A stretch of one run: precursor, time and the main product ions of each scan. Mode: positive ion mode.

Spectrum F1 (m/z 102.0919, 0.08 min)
102.0879 75
60.0805 9
60.0446 100

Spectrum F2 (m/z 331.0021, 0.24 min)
330.9996 100
314.1450 33
271.9678 3
262.9784 4
254.9931 21
253.0199 5
252.9966 24
247.0841 3
229.9333 3
226.9319 3
211.0543 7
206.0867 6
176.9863 30
174.9906 18
150.0252 20
149.0225 19
98.9844 86
92.0582 9
91.0487 4

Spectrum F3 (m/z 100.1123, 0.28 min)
100.1084 98
83.0831 82
58.0654 4
55.0546 100
53.0397 4

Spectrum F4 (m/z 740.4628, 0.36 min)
740.4613 100
723.4468 18
642.6829 8
640.6646 3
582.6876 2
580.7227 3
566.7747 5
560.6673 5
558.8323 2
544.7065 10
542.6908 5
468.7682 2
466.7942 5
444.7365 3
414.8759 5
364.7337 5
353.2196 2
346.7611 2
334.6941 4
310.8442 5
308.8489 4
306.7495 2
296.8638 5
292.8727 6
288.7957 3
286.7952 4
270.8273 3
268.8268 3
262.7610 4
234.9157 2
218.9347 3
207.9858 3
177.1126 4
166.9466 2
133.0864 6
112.8967 3

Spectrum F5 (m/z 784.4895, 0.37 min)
784.4860 100
767.4709 10
686.8643 6
686.7806 24
686.5845 17
604.7717 34
602.7960 5
588.8420 9
588.8028 37
588.7734 7
586.8048 9
512.8821 14
506.8022 15
504.7954 5
490.8515 9
490.8220 43
488.8207 14
408.8239 8
406.8170 5
392.9220 5
392.8965 7
390.8556 6
334.8959 7
318.9150 6
316.9211 7
310.8490 25
308.8538 7
294.8704 18
292.8727 21
268.8316 7
260.7592 5
236.9169 5
234.9155 20
218.9379 6
136.9398 6
112.8947 6

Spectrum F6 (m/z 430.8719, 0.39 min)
430.8708 22
332.8932 93
234.9170 100
136.9398 83

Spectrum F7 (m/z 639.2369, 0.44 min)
579.2372 8
579.2155 10
541.2628 100
541.2224 8
425.1502 8
425.1296 20

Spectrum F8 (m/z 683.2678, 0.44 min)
623.2785 3
623.2224 26
585.2846 100
541.2612 4
427.1388 13
425.1386 45
176.8795 4

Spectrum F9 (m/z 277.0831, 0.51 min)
277.0862 100
217.0798 5
217.0324 3
216.9783 14
157.0503 5
157.0150 20
156.9298 12
98.9754 20

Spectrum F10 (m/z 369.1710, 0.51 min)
369.1724 100
308.8510 41
220.1452 6
197.1137 8
119.0452 9
105.0707 51

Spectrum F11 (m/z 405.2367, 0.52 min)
388.1849 100
370.1731 4
268.1265 9
267.1226 6
147.0656 5
129.0553 3
122.0681 10
121.0646 18
106.0730 14
105.0699 27
93.0708 3

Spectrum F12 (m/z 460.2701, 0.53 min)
460.2719 100
415.2203 23
415.2004 8
387.1730 8
295.1276 2
281.1300 2
135.0767 9
119.0854 22
74.0986 11

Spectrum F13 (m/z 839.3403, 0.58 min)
839.3442 15
464.3679 15
463.3623 11
453.1669 100
425.1347 32

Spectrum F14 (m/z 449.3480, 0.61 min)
449.3486 100
432.1934 4
376.2744 2
376.2585 13
298.1493 7
297.1335 5
271.8822 1
134.0691 2
133.0633 1
74.0983 13

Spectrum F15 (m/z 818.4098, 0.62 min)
818.4106 38
432.2387 51
415.2118 100
404.2131 6
404.1889 4
387.1848 29
281.1422 5
119.0852 10

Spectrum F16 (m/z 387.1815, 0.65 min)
331.1299 100
275.0669 8
231.0763 5
175.0148 31
121.0641 3
105.0700 19

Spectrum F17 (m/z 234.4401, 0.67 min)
217.1395 7
217.1099 100
199.1003 11
173.1071 8
173.0816 18
155.0712 5
142.0994 4
111.0412 5
86.0979 76
69.0713 6

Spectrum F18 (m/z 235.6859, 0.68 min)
87.1008 5
86.0976 100
58.0675 7

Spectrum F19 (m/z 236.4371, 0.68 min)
87.1004 71
86.0974 100
59.0703 3
58.0675 10

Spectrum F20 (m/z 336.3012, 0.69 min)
336.3026 4
235.1802 100
102.1283 15
86.0973 11

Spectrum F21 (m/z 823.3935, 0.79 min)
437.1934 100
409.1760 31

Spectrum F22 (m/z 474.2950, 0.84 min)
474.2949 100
457.2766 15
457.2280 3
457.2029 1
439.2691 3
439.2459 1
415.2268 1
415.2076 3
414.1950 1
387.1809 4
331.1222 2
281.1417 1
229.1376 1
211.1349 1
211.1233 1
129.0585 3
119.0899 4
111.0415 1
88.1135 20
60.0603 1
59.0635 7

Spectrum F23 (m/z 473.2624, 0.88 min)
473.2645 100
387.2037 10
368.1400 1
352.9088 1
352.8936 4
331.1484 2
331.1282 9
291.0137 1
256.9673 1
235.1820 1
175.0134 1
59.0629 19

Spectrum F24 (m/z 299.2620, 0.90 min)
299.2632 9
282.1497 4
281.2475 33
263.2411 4
253.2577 3
243.0638 37
239.1324 11
238.9784 4
187.0013 100
153.0130 6
147.1136 5
145.1018 8
130.9380 85
123.1192 3
112.9265 4
109.1016 3
96.9510 18
95.0898 3
91.0578 3
57.0722 7

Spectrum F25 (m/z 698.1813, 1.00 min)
698.1779 48
656.1653 7
638.1543 100
594.1638 14
521.1371 9

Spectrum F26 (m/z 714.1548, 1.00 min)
714.1495 57
672.1284 10
654.1208 100
610.1392 12
537.1185 4

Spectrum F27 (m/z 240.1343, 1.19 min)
240.1328 100
223.1797 9
198.0885 7
177.0642 8
163.0720 6
157.9695 4
149.0277 4
138.9644 7
127.0872 75
115.0196 3
105.0348 6
85.0517 6
85.0413 40

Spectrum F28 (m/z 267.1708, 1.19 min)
211.1098 87
155.0613 25
155.0391 40
99.0094 8
98.9837 100
95.0872 8
80.9766 18

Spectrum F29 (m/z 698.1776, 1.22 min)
698.1741 39
638.1569 100
594.1710 20
521.1342 5
498.1362 4

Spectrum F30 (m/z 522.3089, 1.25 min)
522.3090 100
520.6725 5
463.2564 8
463.2320 35
361.2166 13
319.1993 36
185.0788 6
184.0948 2
184.0746 20
183.0067 1
182.9953 5

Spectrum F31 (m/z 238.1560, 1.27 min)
238.1573 59
221.1494 100
196.9067 17
196.1074 6
165.0863 5
154.0648 20
153.0915 5
137.0390 19
84.0788 30

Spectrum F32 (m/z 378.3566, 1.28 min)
378.3531 37
297.0047 7
279.0977 38
257.9750 9
257.9651 51
256.9610 26
100.1149 18
98.9746 7
88.1144 100
84.0821 4

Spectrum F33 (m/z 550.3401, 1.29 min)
550.3381 100
533.2521 22
477.2191 2
399.1969 2
387.2977 2
256.9584 3
186.0752 11
185.0741 16
184.0908 4
184.0730 28
124.9976 1
119.0835 6

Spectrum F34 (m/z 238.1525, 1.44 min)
238.1496 100
221.1424 79
196.9106 21
196.1469 21
196.1383 43
196.1089 28
99.9787 5
84.0814 77
59.0506 10

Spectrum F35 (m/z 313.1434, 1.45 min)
313.1463 61
239.0746 13
205.1043 18
205.0871 32
149.0223 100
91.0648 13
91.0538 64
65.0404 10

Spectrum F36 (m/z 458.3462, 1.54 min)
458.3445 100
441.3228 53
353.9868 2
315.1868 12
315.1739 17
291.2271 7
216.1194 2
165.0918 4
133.0887 7
121.0634 10
89.0582 2

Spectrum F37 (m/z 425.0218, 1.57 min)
384.0261 21
380.9896 20
364.9775 100
304.8988 73
277.0280 52
271.9438 35
217.9900 31
216.9680 62
215.0212 15
215.0005 15
172.9795 83
170.9606 14
154.9227 26
85.0317 75

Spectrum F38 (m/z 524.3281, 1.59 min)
524.3272 100
522.6467 3
465.2988 1
465.2501 31
464.2088 1
464.0233 1
421.2675 3
405.2397 4
363.2227 2
321.2111 28
184.0729 18
182.9952 8
124.9978 2
98.9729 2
86.0976 1

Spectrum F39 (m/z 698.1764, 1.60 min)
698.1769 49
656.1746 6
638.1581 100
594.1656 17
521.1422 12
498.1518 3

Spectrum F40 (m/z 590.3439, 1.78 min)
590.3462 100
588.4773 3
573.4207 5
555.2817 3
532.3594 4
532.3349 19
530.2392 6
530.2272 3
530.1850 1
530.1453 7
530.1263 6
530.0994 3
530.0583 3
510.4337 12
493.4222 3
491.2587 4
491.2367 12
473.2641 9
471.1209 4
470.1882 2
467.8871 2
447.2555 2
439.2000 1
435.1741 30
413.1068 2
379.0991 3
327.2850 2
228.9986 11
183.0440 2
183.0388 3
165.0266 1
146.9771 1
100.1131 2
88.1134 24

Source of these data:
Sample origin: Homo sapiens
Material: plasma
Data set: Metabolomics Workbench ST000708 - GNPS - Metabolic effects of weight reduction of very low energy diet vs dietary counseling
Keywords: Metabolomics Workbench, ST000708, MS analysis
